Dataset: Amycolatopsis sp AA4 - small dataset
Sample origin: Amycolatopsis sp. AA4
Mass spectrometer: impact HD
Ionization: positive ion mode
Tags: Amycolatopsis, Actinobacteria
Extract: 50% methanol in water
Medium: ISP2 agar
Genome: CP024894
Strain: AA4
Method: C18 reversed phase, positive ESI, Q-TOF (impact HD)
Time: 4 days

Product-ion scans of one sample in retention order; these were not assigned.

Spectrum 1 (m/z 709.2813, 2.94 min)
451.1407 / 100
226.1022 / 71
433.1297 / 68
364.1053 / 67
346.0945 / 52
277.0688 / 42
249.0720 / 35
423.1450 / 33
579.2026 / 32
452.1438 / 22
709.2822 / 21
415.1191 / 20
434.1326 / 17
365.1080 / 13

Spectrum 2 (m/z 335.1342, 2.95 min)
189.0206 / 100
161.0235 / 73
84.0508 / 47
101.0140 / 26
132.0563 / 26
120.0550 / 25
130.0611 / 24
127.0325 / 18
171.0091 / 16
272.1005 / 16
335.1350 / 16
143.0943 / 14
86.0664 / 13
190.0235 / 12

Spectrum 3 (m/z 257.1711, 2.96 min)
229.0448 / 100
211.0321 / 93
183.0352 / 65
155.0385 / 64
223.0698 / 61
181.0561 / 48
182.0769 / 37
144.0573 / 36
168.0596 / 35
195.0737 / 34
130.0407 / 33
178.0415 / 30
167.0509 / 25
86.0661 / 19

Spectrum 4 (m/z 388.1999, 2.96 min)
114.0649 / 100
128.0818 / 50
86.0663 / 45
188.0505 / 40
146.0736 / 38
84.0503 / 35
120.0544 / 30
229.1379 / 26
229.0454 / 23
157.1111 / 23
256.0939 / 22
130.0257 / 21
201.1051 / 19
247.1102 / 18

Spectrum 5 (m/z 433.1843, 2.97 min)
302.1381 / 100
188.0513 / 32
104.0251 / 21
205.0794 / 21
254.1031 / 20
70.0328 / 19
303.1415 / 17
201.0873 / 11
181.0777 / 7
159.0697 / 7
229.0839 / 5
433.1835 / 5
212.0882 / 4
189.0540 / 4

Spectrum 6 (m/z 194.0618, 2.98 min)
130.0402 / 100
148.0528 / 46
178.0353 / 29
120.0550 / 12
106.0380 / 12
145.0528 / 11
131.0426 / 11
120.0185 / 7
177.0274 / 7
146.0593 / 6
94.0363 / 5
103.0264 / 5
149.0564 / 4
132.0443 / 4

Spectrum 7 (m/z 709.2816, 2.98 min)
451.1412 / 100
226.1022 / 74
433.1305 / 69
364.1057 / 60
346.0937 / 46
277.0687 / 39
579.2036 / 29
249.0721 / 28
423.1453 / 24
452.1442 / 24
415.1182 / 19
709.2808 / 19
434.1334 / 17
365.1074 / 12

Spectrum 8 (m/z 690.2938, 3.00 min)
302.1383 / 100
258.0944 / 24
303.1413 / 19
240.0824 / 13
433.1849 / 12
205.0790 / 8
147.0536 / 5
129.0414 / 5
389.1409 / 4
70.0330 / 4
104.0253 / 4
241.0675 / 4
188.0515 / 3
259.0966 / 3

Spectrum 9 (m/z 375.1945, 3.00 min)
188.0513 / 100
146.0367 / 30
143.0946 / 28
159.0698 / 20
86.0666 / 19
263.1248 / 18
229.1380 / 14
189.0551 / 12
205.0791 / 12
120.0549 / 10
70.0330 / 9
144.0573 / 7
132.0563 / 6
128.0827 / 4

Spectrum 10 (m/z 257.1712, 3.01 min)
86.0668 / 100
219.1324 / 86
177.1184 / 85
165.1172 / 62
191.1352 / 53
182.0763 / 35
255.1556 / 34
148.0766 / 28
209.9863 / 28
183.0368 / 20
237.1441 / 20
164.1090 / 20
193.1145 / 18
138.0303 / 18

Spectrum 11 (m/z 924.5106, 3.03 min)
924.5100 / 100
599.3400 / 53
504.2798 / 38
310.2016 / 33
409.2740 / 23
734.4495 / 20
617.3661 / 19
476.2825 / 19
600.3428 / 19
169.1130 / 18
197.1103 / 17
635.3775 / 15
522.2908 / 12
505.2820 / 11

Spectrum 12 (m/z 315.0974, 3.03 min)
159.0695 / 100
184.0674 / 84
258.0727 / 32
315.0975 / 26
283.0695 / 16
240.0610 / 15
189.0587 / 14
185.0703 / 10
160.0724 / 10
272.0899 / 9
216.0963 / 9
157.0539 / 7
313.1425 / 5
120.0562 / 5

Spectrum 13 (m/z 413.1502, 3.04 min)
213.0483 / 100
185.0518 / 90
195.0363 / 70
167.0394 / 39
212.0648 / 32
369.1574 / 23
410.2219 / 22
352.1315 / 18
309.1239 / 17
112.0597 / 16
251.1258 / 15
411.2249 / 14
297.1321 / 14
84.0506 / 14

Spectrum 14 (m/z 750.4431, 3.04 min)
215.1218 / 100
750.4438 / 78
227.0861 / 47
229.1371 / 39
211.1268 / 38
536.3047 / 38
187.0878 / 38
183.1289 / 37
340.1768 / 36
748.3522 / 35
213.1049 / 34
129.0767 / 34
86.0671 / 32
326.1998 / 32

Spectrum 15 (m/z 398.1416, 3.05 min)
182.0295 / 100
266.0931 / 84
248.0815 / 21
267.0955 / 11
183.0320 / 9
398.1421 / 6
231.0538 / 6
184.0259 / 5
268.0897 / 4
249.0839 / 3
194.0303 / 3

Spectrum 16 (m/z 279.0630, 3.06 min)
279.0632 / 100
206.0658 / 74
207.0722 / 19
205.0582 / 17
235.0701 / 10
233.0553 / 8
261.0520 / 3

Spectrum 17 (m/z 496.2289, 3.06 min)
215.1214 / 100
288.1064 / 100
86.0667 / 73
229.1378 / 60
132.0773 / 52
155.0589 / 38
129.0767 / 34
226.1014 / 33
157.0816 / 27
134.0213 / 26
70.0333 / 23
494.2357 / 23
127.0621 / 23
325.0975 / 20

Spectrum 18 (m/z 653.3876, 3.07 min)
328.2130 / 100
169.1126 / 78
197.1096 / 69
329.2160 / 19
653.3864 / 17
476.2826 / 14
199.0892 / 13
209.0744 / 13
227.0864 / 13
231.1543 / 12
504.2769 / 11
280.1523 / 9
326.1613 / 8
170.1159 / 8

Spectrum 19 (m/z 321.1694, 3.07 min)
128.0818 / 100
162.0695 / 26
208.0793 / 24
241.0819 / 19
144.0568 / 17
120.0545 / 13
255.0977 / 11
136.0881 / 10
175.0661 / 9
285.1113 / 9
283.0954 / 9
275.1000 / 8
100.0842 / 8
129.0843 / 8

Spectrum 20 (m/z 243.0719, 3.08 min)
172.0660 / 100
198.0476 / 84
243.0724 / 51
216.0596 / 43
170.0505 / 25
145.0528 / 17
200.0630 / 11
173.0696 / 11
199.0508 / 10
130.0403 / 9
217.0627 / 6
157.0429 / 5
103.0264 / 4
118.0390 / 4

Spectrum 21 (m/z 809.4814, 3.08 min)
809.4809 / 100
484.3094 / 87
310.2014 / 64
504.2782 / 52
197.1098 / 43
169.1127 / 42
476.2829 / 33
409.2742 / 32
485.3122 / 24
617.3657 / 23
635.3779 / 21
734.4471 / 18
505.2809 / 14
326.1604 / 12

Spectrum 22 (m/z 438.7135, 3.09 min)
173.0712 / 100
226.1018 / 40
132.0774 / 36
86.0664 / 35
129.0774 / 28
207.0441 / 26
227.0996 / 19
175.0695 / 18
157.0752 / 17
260.0926 / 13
316.0682 / 12
231.0453 / 12
70.0337 / 12
339.1915 / 11

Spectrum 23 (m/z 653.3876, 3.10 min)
169.1130 / 100
328.2130 / 97
197.1103 / 93
213.1054 / 40
229.1395 / 38
86.0664 / 36
120.0554 / 33
227.0878 / 27
651.2797 / 27
70.0334 / 27
199.0887 / 26
209.0752 / 26
116.0445 / 25
326.1604 / 22

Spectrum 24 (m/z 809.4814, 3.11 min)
809.4808 / 100
484.3092 / 96
310.2013 / 89
197.1100 / 69
169.1127 / 68
504.2786 / 59
409.2746 / 40
476.2831 / 40
485.3117 / 26
617.3649 / 22
635.3776 / 22
734.4489 / 21
505.2828 / 19
213.1425 / 18

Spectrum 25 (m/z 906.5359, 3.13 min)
906.5350 / 100
484.3092 / 42
423.2180 / 36
227.0864 / 26
310.2014 / 20
197.1101 / 16
680.4354 / 16
324.1450 / 15
409.2751 / 12
831.5024 / 12
169.1130 / 11
485.3128 / 11
732.4309 / 11
395.2221 / 10

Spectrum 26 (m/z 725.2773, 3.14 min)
442.2605 / 100
197.1098 / 66
725.2763 / 50
364.1064 / 44
433.1306 / 43
169.1126 / 38
286.1420 / 38
277.0684 / 37
249.0728 / 37
577.1870 / 35
246.1295 / 35
451.1417 / 34
310.2014 / 33
346.0952 / 33

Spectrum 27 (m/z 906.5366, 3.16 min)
906.5341 / 100
484.3094 / 48
423.2179 / 48
310.2013 / 33
227.0865 / 33
197.1101 / 22
324.1455 / 21
169.1126 / 20
680.4346 / 20
409.2743 / 17
485.3131 / 15
395.2209 / 14
732.4315 / 13
831.5035 / 11

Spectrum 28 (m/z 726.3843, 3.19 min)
215.1217 / 100
427.2125 / 43
272.1626 / 18
213.0694 / 15
216.1251 / 12
300.1589 / 12
330.1560 / 10
428.2174 / 10
726.3838 / 6
255.1338 / 5
273.1645 / 5
185.0724 / 5
433.1288 / 4
364.1064 / 4

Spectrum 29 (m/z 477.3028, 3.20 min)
185.1459 / 100
213.1422 / 63
86.0668 / 38
309.0757 / 33
120.0547 / 32
166.0654 / 29
265.1389 / 28
72.0490 / 16
186.1500 / 13
475.2547 / 13
159.0693 / 13
188.0509 / 13
130.0388 / 12
475.1967 / 11

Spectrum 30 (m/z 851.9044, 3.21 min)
302.0876 / 100
730.8428 / 76
231.0820 / 61
187.0534 / 59
116.0445 / 55
415.1761 / 54
253.1158 / 48
756.3442 / 45
849.4090 / 44
731.3398 / 44
850.3608 / 41
229.1384 / 40
213.1061 / 37
756.0112 / 35

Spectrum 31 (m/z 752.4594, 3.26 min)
752.4594 / 100
522.2894 / 29
427.2865 / 29
197.1097 / 26
621.3610 / 26
326.1608 / 22
296.1850 / 20
409.2025 / 19
213.0698 / 19
494.2950 / 19
169.1125 / 17
508.2746 / 12
211.1268 / 12
183.1292 / 11

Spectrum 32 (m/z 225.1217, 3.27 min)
182.0642 / 100
225.1219 / 49
183.0688 / 19
181.0564 / 3

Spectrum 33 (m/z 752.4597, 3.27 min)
326.1964 / 100
752.4594 / 98
197.1104 / 39
427.2881 / 35
522.2886 / 31
296.1850 / 31
621.3587 / 29
169.1118 / 28
213.0695 / 26
327.2016 / 26
183.1288 / 24
326.1642 / 24
409.2025 / 21
494.2954 / 21

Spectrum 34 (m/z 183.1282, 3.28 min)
167.0394 / 100
140.0258 / 79
72.0486 / 56
109.0748 / 45
91.0241 / 45
135.0586 / 38
95.0192 / 28
95.0569 / 26
81.0398 / 26
130.0413 / 24
107.0590 / 21
123.0542 / 20
93.0412 / 19
79.0228 / 16

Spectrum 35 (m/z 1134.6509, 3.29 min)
1134.6519 / 100
599.3418 / 19
423.2178 / 14
325.1025 / 13
536.3027 / 13
409.2721 / 12
70.0325 / 12
86.0662 / 11
159.0421 / 10
120.0555 / 10
310.2061 / 9
213.1089 / 9
315.1276 / 9
141.0282 / 9

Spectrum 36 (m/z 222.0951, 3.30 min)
138.0309 / 100
94.0362 / 77
110.0332 / 68
82.0348 / 66
148.0888 / 54
133.0643 / 29
92.0207 / 25
194.0981 / 21
134.0702 / 15
177.1178 / 14
118.0385 / 12
132.0574 / 12
93.0275 / 12
108.0166 / 11

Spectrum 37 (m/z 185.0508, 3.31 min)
167.0390 / 100
140.0256 / 65
185.0516 / 60
130.0403 / 23
168.0421 / 13
157.0543 / 11
141.0287 / 7
72.0489 / 5
143.0486 / 5
115.0279 / 3

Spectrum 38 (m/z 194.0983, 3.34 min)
148.0385 / 100
121.0250 / 45
181.0215 / 14
123.0407 / 9
166.0506 / 7
163.9932 / 7
122.0326 / 4
149.0454 / 3

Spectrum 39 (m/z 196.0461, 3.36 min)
148.0387 / 100
121.0251 / 49
196.0467 / 42
181.0219 / 15
123.0405 / 10
166.0511 / 9
149.0418 / 8
122.0326 / 7
179.0190 / 6
182.0756 / 5
163.9941 / 4
149.0854 / 3

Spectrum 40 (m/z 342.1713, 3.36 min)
215.0643 / 100
156.0587 / 76
229.0814 / 50
169.0557 / 49
168.0594 / 38
183.0714 / 37
188.0514 / 31
144.0575 / 21
314.1753 / 20
146.0370 / 17
130.0402 / 16
203.0636 / 15
216.0686 / 13
145.0528 / 13

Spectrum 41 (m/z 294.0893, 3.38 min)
248.0815 / 100
196.0461 / 51
276.0779 / 35
195.0384 / 21
249.0839 / 13
149.0463 / 12
148.0389 / 11
194.0307 / 10
179.0182 / 9
231.0537 / 7
200.0750 / 6
99.0160 / 5
197.0477 / 5
277.0800 / 4

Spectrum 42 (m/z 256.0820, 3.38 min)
182.0766 / 100
165.0486 / 39
180.0608 / 32
210.0737 / 24
228.0852 / 23
167.0521 / 22
183.0797 / 14
115.0275 / 13
181.0654 / 12
168.0583 / 7
166.0517 / 5
199.0355 / 4
211.0747 / 4
117.0441 / 4

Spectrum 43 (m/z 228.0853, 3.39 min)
182.0761 / 100
165.0490 / 41
180.0603 / 40
167.0518 / 28
115.0286 / 23
228.0840 / 14
186.0720 / 12
181.0644 / 12
183.0799 / 11
168.0573 / 11
156.0594 / 7
166.0509 / 6
155.0604 / 5
103.0250 / 5

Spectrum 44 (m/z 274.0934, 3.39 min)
182.0763 / 100
165.0488 / 39
161.0496 / 35
230.0103 / 34
180.0604 / 31
167.0517 / 25
210.0734 / 21
248.0822 / 16
183.0787 / 15
228.0855 / 13
210.2039 / 11
115.0281 / 11
146.0378 / 10
105.0071 / 10

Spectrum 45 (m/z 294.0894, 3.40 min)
248.0814 / 100
196.0465 / 50
276.0779 / 29
249.0858 / 26
195.0385 / 16
148.0385 / 14
149.0457 / 12
179.0192 / 12
194.0315 / 10
233.0908 / 10
99.0152 / 8
235.0710 / 6
250.0877 / 6
231.0547 / 6

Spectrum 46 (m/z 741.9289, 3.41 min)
213.1062 / 100
603.3860 / 14
214.1094 / 11
718.4161 / 10
506.2953 / 7
504.3152 / 7
407.2596 / 7
411.2176 / 6
308.1854 / 6
604.3903 / 5
719.4196 / 5
169.1127 / 4
197.1104 / 4
739.2916 / 3

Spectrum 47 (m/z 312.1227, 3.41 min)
227.1011 / 100
255.0982 / 89
295.0950 / 61
199.1065 / 45
156.0583 / 38
269.1139 / 28
146.0365 / 25
212.0775 / 25
194.0790 / 20
226.0922 / 18
134.0358 / 18
182.0765 / 17
287.1265 / 17
312.1245 / 15

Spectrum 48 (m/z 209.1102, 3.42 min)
165.1171 / 100
122.0576 / 48
121.0506 / 41
123.0655 / 29
167.0602 / 21
163.1009 / 16
166.1199 / 10
209.1107 / 8
94.0370 / 6
148.0760 / 6
135.0665 / 5
108.0413 / 5
149.0485 / 4
107.0314 / 4

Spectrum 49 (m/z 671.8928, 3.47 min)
213.1058 / 100
622.3566 / 27
169.1124 / 21
197.1094 / 19
622.8594 / 19
214.1093 / 15
308.1871 / 13
671.8929 / 12
407.2586 / 10
603.3880 / 10
669.4026 / 9
623.3606 / 9
506.2931 / 8
504.3160 / 8

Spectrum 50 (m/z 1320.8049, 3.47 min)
1320.8057 / 100
718.4180 / 48
719.4172 / 19
910.5840 / 10
504.3155 / 9
914.5418 / 8
325.1024 / 8
603.3837 / 7
163.0394 / 6
720.4234 / 6
911.5870 / 5
326.1061 / 4
407.2589 / 4
915.5464 / 4

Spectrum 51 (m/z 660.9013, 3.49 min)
213.1059 / 100
214.1090 / 12
308.1860 / 11
506.2944 / 11
504.3138 / 11
603.3867 / 10
197.1101 / 8
407.2578 / 6
604.3861 / 5
70.0331 / 5
169.1120 / 5
116.0442 / 5
411.2171 / 4
507.2953 / 4

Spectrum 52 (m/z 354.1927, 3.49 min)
211.1267 / 100
143.0580 / 31
183.1293 / 27
157.0751 / 18
116.0447 / 15
195.0932 / 15
212.1302 / 14
144.0580 / 13
98.0326 / 12
86.0661 / 9
168.0807 / 9
155.0596 / 8
70.0327 / 7
241.1056 / 7

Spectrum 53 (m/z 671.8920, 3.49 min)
213.1055 / 100
622.3589 / 25
197.1099 / 23
622.8607 / 20
169.1124 / 19
407.2571 / 12
671.8926 / 11
214.1090 / 11
308.1866 / 9
504.3174 / 9
623.3613 / 9
603.3909 / 8
211.1250 / 7
70.0332 / 7

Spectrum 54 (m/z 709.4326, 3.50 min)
213.1058 / 100
504.3162 / 19
308.1844 / 15
214.1104 / 12
707.1940 / 12
700.4398 / 12
506.2969 / 8
701.4413 / 7
505.3145 / 6
411.2166 / 6
133.0618 / 4
197.1089 / 4
476.3175 / 4
602.3575 / 4

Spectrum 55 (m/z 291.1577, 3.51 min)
132.0563 / 100
178.0660 / 97
248.0807 / 20
86.0664 / 16
105.0420 / 12
179.0682 / 11
133.0599 / 9
206.1457 / 5
117.0314 / 4
179.0177 / 3
119.0452 / 3

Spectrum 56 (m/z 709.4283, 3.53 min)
213.1058 / 100
504.3172 / 19
700.4406 / 16
214.1094 / 10
308.1854 / 10
506.2926 / 8
505.3171 / 8
701.4395 / 7
411.2186 / 7
602.3615 / 6
263.1268 / 5
707.3477 / 5
116.0441 / 5
707.3790 / 5

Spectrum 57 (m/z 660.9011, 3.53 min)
213.1061 / 100
603.3829 / 17
214.1109 / 16
308.1885 / 14
659.3446 / 14
86.0669 / 12
504.3155 / 10
506.2962 / 10
407.2576 / 10
659.2805 / 9
116.0439 / 8
120.0545 / 8
201.1056 / 8
294.1648 / 7

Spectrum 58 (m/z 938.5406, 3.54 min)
639.3713 / 100
938.5400 / 77
409.2029 / 45
427.2841 / 42
640.3746 / 39
508.2735 / 28
300.1588 / 17
197.1104 / 17
296.1862 / 16
272.1633 / 15
807.4443 / 14
213.0696 / 13
310.1288 / 12
428.2883 / 12

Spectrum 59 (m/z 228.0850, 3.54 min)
182.0766 / 100
180.0605 / 85
165.0482 / 58
167.0512 / 50
115.0282 / 21
181.0657 / 17
168.0573 / 16
103.0262 / 15
183.0795 / 13
127.0076 / 10
186.0727 / 9
107.0232 / 9
91.0257 / 9
155.0634 / 8

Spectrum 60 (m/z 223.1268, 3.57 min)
181.0769 / 100
163.0651 / 41
177.1181 / 38
135.0675 / 37
223.1268 / 31
121.0501 / 30
134.0597 / 17
205.1152 / 15
122.0579 / 11
163.1017 / 8
182.0797 / 8
136.0736 / 8
208.1025 / 8
178.1229 / 7

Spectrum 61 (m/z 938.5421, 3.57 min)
639.3722 / 100
938.5407 / 63
409.2008 / 55
427.2862 / 43
640.3754 / 42
508.2727 / 40
197.1104 / 18
300.1595 / 17
272.1625 / 15
296.1839 / 15
807.4421 / 14
213.1049 / 14
213.0697 / 13
641.3730 / 11

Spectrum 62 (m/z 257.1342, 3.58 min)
143.0581 / 100
127.0609 / 16
229.0803 / 11
211.1280 / 11
105.0423 / 11
255.1365 / 9
101.0063 / 9
141.0796 / 8
144.0618 / 7
98.0311 / 6
212.0854 / 6
169.0735 / 6
239.1023 / 6
155.0602 / 5

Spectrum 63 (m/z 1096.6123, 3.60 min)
639.3719 / 100
1096.6113 / 85
345.1466 / 33
427.2858 / 31
409.2018 / 31
640.3740 / 30
508.2752 / 26
458.2328 / 22
866.4458 / 15
965.5155 / 14
159.0696 / 14
966.5209 / 10
752.4587 / 10
197.1087 / 10

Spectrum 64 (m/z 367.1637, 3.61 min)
367.1640 / 100
263.0664 / 9
294.1158 / 5
353.1316 / 4
365.0948 / 3
264.0710 / 3
206.0646 / 2
352.1209 / 2
172.0214 / 2
365.1871 / 2
354.1344 / 2
135.0563 / 2
295.1180 / 1
281.0783 / 1

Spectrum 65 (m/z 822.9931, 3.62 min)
213.1058 / 100
424.2492 / 26
504.3146 / 13
214.1093 / 12
718.4135 / 11
396.2533 / 11
325.1762 / 9
411.2167 / 8
169.1127 / 8
425.2520 / 7
308.1854 / 7
731.4485 / 6
506.2943 / 6
311.1594 / 5

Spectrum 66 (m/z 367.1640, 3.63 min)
367.1634 / 100
365.0974 / 26
353.1295 / 15
249.0710 / 12
294.1192 / 12
172.0222 / 11
209.1139 / 11
212.0508 / 9
365.1859 / 9
305.1359 / 9
130.0386 / 8
207.0977 / 8
161.0687 / 8
354.1345 / 7

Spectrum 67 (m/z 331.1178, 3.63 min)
271.0935 / 100
269.0989 / 55
227.1007 / 54
253.0823 / 51
225.0857 / 46
210.0727 / 46
244.0807 / 33
272.1020 / 26
270.1005 / 22
199.1047 / 20
144.0204 / 18
182.0759 / 17
226.0904 / 16
224.0877 / 16

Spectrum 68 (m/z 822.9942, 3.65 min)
213.1059 / 100
424.2490 / 23
214.1094 / 13
504.3157 / 11
718.4156 / 10
396.2530 / 9
325.1769 / 8
411.2168 / 8
308.1858 / 7
169.1122 / 7
731.4469 / 6
506.2948 / 6
425.2517 / 6
197.1100 / 5

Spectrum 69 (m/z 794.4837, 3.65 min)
213.1057 / 100
268.1520 / 12
214.1088 / 11
504.3141 / 9
411.2178 / 7
367.2248 / 7
308.1855 / 7
718.4136 / 7
506.2944 / 6
315.1212 / 6
169.1128 / 5
197.1086 / 5
116.0449 / 4
674.4297 / 4

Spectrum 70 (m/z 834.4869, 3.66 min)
213.1057 / 100
424.2478 / 27
622.3560 / 26
622.8576 / 17
834.4871 / 14
325.1785 / 14
396.2518 / 13
315.1221 / 12
214.1085 / 11
411.2187 / 9
197.1102 / 8
718.4171 / 8
425.2511 / 7
169.1117 / 7

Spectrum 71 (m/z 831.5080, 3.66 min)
213.1059 / 100
424.2499 / 27
163.0392 / 21
622.3557 / 20
325.1019 / 19
315.1218 / 15
214.1100 / 14
622.8579 / 13
396.2529 / 13
169.1126 / 11
325.1761 / 11
145.0267 / 10
411.2181 / 9
718.4147 / 8

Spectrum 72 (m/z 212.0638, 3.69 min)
167.0389 / 100
185.0511 / 33
140.0260 / 26
130.0405 / 12
168.0421 / 10
105.0419 / 9
147.0940 / 7
151.0535 / 7
117.0301 / 6
193.0554 / 4
193.1023 / 4
109.0379 / 4
198.0710 / 4
169.0542 / 4

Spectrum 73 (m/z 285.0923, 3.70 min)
285.0928 / 100
225.0856 / 16
230.0477 / 13
202.0509 / 5
183.0373 / 5
182.0753 / 4
187.9972 / 4
184.0561 / 4
210.0736 / 4
240.0690 / 4
198.0736 / 4
257.0593 / 3
200.0885 / 3
169.0682 / 3

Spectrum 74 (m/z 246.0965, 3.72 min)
158.0381 / 100
186.0716 / 96
200.0877 / 73
130.0403 / 40
171.0824 / 23
172.0917 / 19
117.0312 / 18
158.0726 / 17
187.0765 / 15
143.0495 / 14
157.0654 / 13
156.0578 / 12
170.0764 / 12
131.0611 / 11

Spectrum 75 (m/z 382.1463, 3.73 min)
182.0295 / 100
250.0970 / 67
194.0304 / 29
183.0311 / 10
251.1001 / 9
382.1456 / 7
84.0509 / 6
185.0505 / 5
126.0671 / 4
184.0272 / 4
195.0332 / 3

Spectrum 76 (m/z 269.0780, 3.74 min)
223.0698 / 100
185.0512 / 34
167.0392 / 26
251.0667 / 22
224.0732 / 15
206.0657 / 6
269.0780 / 5
186.0546 / 4
252.0695 / 4
213.0479 / 3
168.0420 / 3

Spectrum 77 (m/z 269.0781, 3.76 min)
223.0698 / 100
185.0513 / 43
167.0396 / 39
251.0664 / 19
157.0744 / 14
224.0733 / 13
206.0655 / 6
186.0553 / 5
101.0078 / 4
168.0426 / 4
213.0471 / 4
269.0778 / 4
141.0804 / 3
137.0335 / 3

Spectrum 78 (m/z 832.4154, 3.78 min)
325.1035 / 100
163.0389 / 90
145.0265 / 51
213.1048 / 18
326.1059 / 17
86.0666 / 17
127.0135 / 11
146.0309 / 9
289.0799 / 8
324.1458 / 8
832.4165 / 7
243.1156 / 7
120.0536 / 7
775.8686 / 6

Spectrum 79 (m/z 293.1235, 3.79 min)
293.1226 / 100
179.0606 / 12
137.0372 / 12
246.0876 / 11
102.0635 / 11
123.0547 / 10
120.0537 / 10
247.0777 / 10
175.0681 / 9
91.0254 / 9
179.1244 / 8
248.0795 / 8
93.0405 / 7
208.0450 / 7

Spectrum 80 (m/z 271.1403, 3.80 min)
157.0751 / 100
137.0358 / 90
141.0782 / 18
101.0072 / 12
125.0355 / 11
243.0969 / 10
175.0911 / 8
158.0778 / 8
109.0382 / 8
155.0963 / 7
203.0890 / 7
138.0392 / 6
105.0417 / 5
225.1413 / 5

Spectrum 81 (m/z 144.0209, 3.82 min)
116.0233 / 100
89.0090 / 60
144.0203 / 46
128.0258 / 12
90.0098 / 5
117.0269 / 3

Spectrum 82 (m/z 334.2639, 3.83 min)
242.1963 / 100
334.2641 / 97
91.0248 / 87
198.0721 / 21
243.1987 / 14
92.0288 / 5
199.0767 / 4

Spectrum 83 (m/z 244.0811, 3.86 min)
198.0726 / 100
170.0755 / 22
199.0760 / 13
155.0500 / 8
154.0429 / 6
128.0372 / 5
143.0620 / 5
156.0222 / 4

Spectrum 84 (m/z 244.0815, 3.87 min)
198.0730 / 100
170.0754 / 22
199.0761 / 12
155.0508 / 8
128.0368 / 7
154.0428 / 6
143.0616 / 5
156.0216 / 5

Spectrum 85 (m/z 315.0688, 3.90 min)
228.0854 / 100
228.0493 / 55
229.0881 / 13
185.0630 / 10
229.0530 / 6

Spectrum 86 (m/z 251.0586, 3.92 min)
219.0304 / 100
221.0098 / 79
187.0015 / 70
174.0468 / 31
173.0396 / 17
135.0554 / 14
234.0544 / 13
220.0342 / 13
175.0548 / 9
222.0132 / 9
236.0352 / 8
119.0588 / 8
137.0355 / 8
188.0051 / 7

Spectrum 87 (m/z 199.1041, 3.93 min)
199.1040 / 100
121.0500 / 46
183.0721 / 39
184.0794 / 31
128.0373 / 31
91.0257 / 21
129.0442 / 18
167.0505 / 17
143.0495 / 16
122.0553 / 15
170.0752 / 13
139.0607 / 11
169.0555 / 9
105.0419 / 9

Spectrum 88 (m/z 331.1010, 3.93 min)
244.0812 / 100
156.0221 / 26
242.0646 / 18
245.0845 / 12
293.0620 / 7
171.0845 / 4
157.0277 / 3
198.0714 / 3

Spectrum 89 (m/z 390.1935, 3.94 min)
245.1127 / 100
197.1098 / 50
120.0555 / 48
205.1036 / 36
246.1181 / 22
132.0200 / 18
145.0774 / 18
127.0242 / 18
265.1290 / 17
159.0926 / 15
354.2433 / 15
206.1093 / 14
191.0607 / 14
175.0893 / 13

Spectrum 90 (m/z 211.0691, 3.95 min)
169.0547 / 100
211.0687 / 92
193.0567 / 90
167.0390 / 16
194.0604 / 12
170.0586 / 11
168.0456 / 8
185.0502 / 7
192.0495 / 6
166.0434 / 6
115.0271 / 4
140.0249 / 4

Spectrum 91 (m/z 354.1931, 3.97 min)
292.0945 / 100
310.1067 / 85
185.0503 / 78
213.0490 / 57
195.0369 / 49
264.0989 / 43
167.0399 / 35
209.1093 / 32
127.0253 / 29
155.0584 / 27
338.1026 / 15
183.0350 / 14
311.1147 / 14
211.0349 / 13
